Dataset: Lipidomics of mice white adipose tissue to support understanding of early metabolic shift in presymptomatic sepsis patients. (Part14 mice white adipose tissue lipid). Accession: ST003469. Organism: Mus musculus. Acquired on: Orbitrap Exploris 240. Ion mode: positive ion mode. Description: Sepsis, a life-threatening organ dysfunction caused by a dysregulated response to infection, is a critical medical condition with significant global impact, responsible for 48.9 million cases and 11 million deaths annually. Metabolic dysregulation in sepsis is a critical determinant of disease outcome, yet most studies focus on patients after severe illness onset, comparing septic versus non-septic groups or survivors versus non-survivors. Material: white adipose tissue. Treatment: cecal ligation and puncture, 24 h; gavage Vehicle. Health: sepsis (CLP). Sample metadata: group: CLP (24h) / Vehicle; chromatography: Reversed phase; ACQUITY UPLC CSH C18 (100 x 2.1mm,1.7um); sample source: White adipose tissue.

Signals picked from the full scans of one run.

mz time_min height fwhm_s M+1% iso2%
1114.315 13.82 6.2e5 3 89 -
758.605 13.82 5.3e5 3 - -
769.595 13.82 4.5e5 4 - -
841.472 13.82 3.8e5 3 - -
774.601 13.83 2.2e6 5 45 15
790.654 13.83 1.5e6 5 61 26
795.612 13.83 8.3e5 5 - -
868.680 13.83 7.0e5 6 - -
846.718 13.83 6.9e5 5 54 -
751.561 13.83 4.2e5 7 - -
623.581 13.83 3.3e5 5 - -
620.598 13.84 1.3e6 4 - -
627.532 13.84 3.9e5 3 - -
576.572 13.85 2.2e6 4 41 -
616.564 13.85 1.9e6 3 44 -
667.670 13.85 1.7e6 4 47 -
1086.161 13.85 1.2e6 3 103 109
1264.202 13.85 1.2e6 4 120 104
1278.223 13.85 1.1e6 3 105 -
1204.239 13.85 7.3e5 5 94 82
1237.102 13.85 6.4e5 4 - -
1218.253 13.85 5.9e5 5 121 -
1144.223 13.85 5.9e5 3 55 -
1116.320 13.85 5.1e5 10 97 -
1142.222 13.85 4.8e5 3 93 -
602.588 13.85 4.4e5 3 - -
1132.349 13.86 1.9e6 4 - -
832.663 13.86 1.3e6 3 62 -
1242.175 13.86 1.2e6 8 - -
837.681 13.86 1.0e6 5 73 -
1134.348 13.86 8.0e5 3 - -
1269.255 13.86 4.9e5 6 72 -
869.683 13.86 4.1e5 5 - -
728.585 13.86 4.1e5 3 - -
224.128 13.86 3.8e5 15 - -
1159.365 13.86 3.0e5 5 105 -
810.682 13.87 2.5e6 3 51 -
578.587 13.87 2.1e6 3 54 -
651.676 13.87 9.7e5 3 58 -
1286.272 13.87 6.7e5 18 - -
843.666 13.87 6.7e5 4 - -
1324.322 13.87 5.4e5 5 109 70
371.240 13.87 4.9e5 24 - -
800.617 13.87 3.8e5 4 - -
341.305 13.89 2.5e6 4 31 -
337.274 13.89 2.5e6 4 24 -
1444.382 13.89 7.4e5 4 138 -
950.802 13.89 6.3e5 5 75 -
1322.324 13.89 4.2e5 5 84 -
756.634 13.89 4.2e5 5 - -
922.770 13.89 4.1e5 7 78 -
263.237 13.89 3.2e5 5 - -
784.667 13.90 2.5e6 4 59 23
629.551 13.90 2.3e6 4 51 11
1316.092 13.90 2.2e6 3 119 62
647.563 13.90 1.8e6 4 58 -
720.650 13.90 1.7e6 3 53 -
1082.255 13.90 1.4e6 3 95 81
806.648 13.90 1.0e6 4 54 -
367.321 13.90 9.2e5 4 - -
730.598 13.90 8.4e5 5 51 -
1055.223 13.90 4.3e5 3 81 -
731.513 13.90 4.3e5 3 - -
1267.264 13.90 3.9e5 3 - -
748.645 13.90 3.8e5 4 - -
678.603 13.90 3.6e5 3 - -
691.605 13.90 3.2e5 3 - -
698.255 13.91 1.5e6 4 71 53
1341.336 13.91 3.5e5 6 111 89
1289.132 13.92 8.2e5 3 - -
1115.352 13.92 2.9e5 3 - -
684.570 13.93 1.3e6 3 - -
705.688 13.93 1.2e6 3 48 -
274.274 13.93 3.0e5 24 - -
827.700 13.94 3.3e6 5 52 18
1130.349 13.94 3.0e6 5 98 90
1241.274 13.94 1.8e6 4 - -
693.686 13.94 1.7e6 4 32 -
359.028 13.94 1.3e6 5 - -
602.588 13.94 1.2e6 5 49 -
355.070 13.94 9.6e5 5 - -
1311.197 13.94 9.6e5 3 100 79
666.566 13.94 8.3e5 4 - -
305.091 13.94 5.3e5 3 - -
1310.196 13.94 5.3e5 4 - -
227.450 13.94 5.1e5 3 - -
239.149 13.94 4.9e5 8 - -
610.184 13.94 4.3e5 16 - -
624.237 13.94 4.1e5 41 - -
804.489 13.94 3.8e5 13 - -
1190.315 13.95 2.8e6 5 106 -
1261.373 13.95 2.4e6 5 - -
1221.532 13.95 2.4e6 3 - -
1242.275 13.95 2.4e6 3 92 71
1221.161 13.95 2.2e6 3 - -
642.580 13.95 2.1e6 4 44 -
203.086 13.95 2.0e6 4 - -
1174.305 13.95 1.3e6 3 61 63
1224.528 13.95 1.3e6 3 - -
1247.358 13.95 1.2e6 5 - -
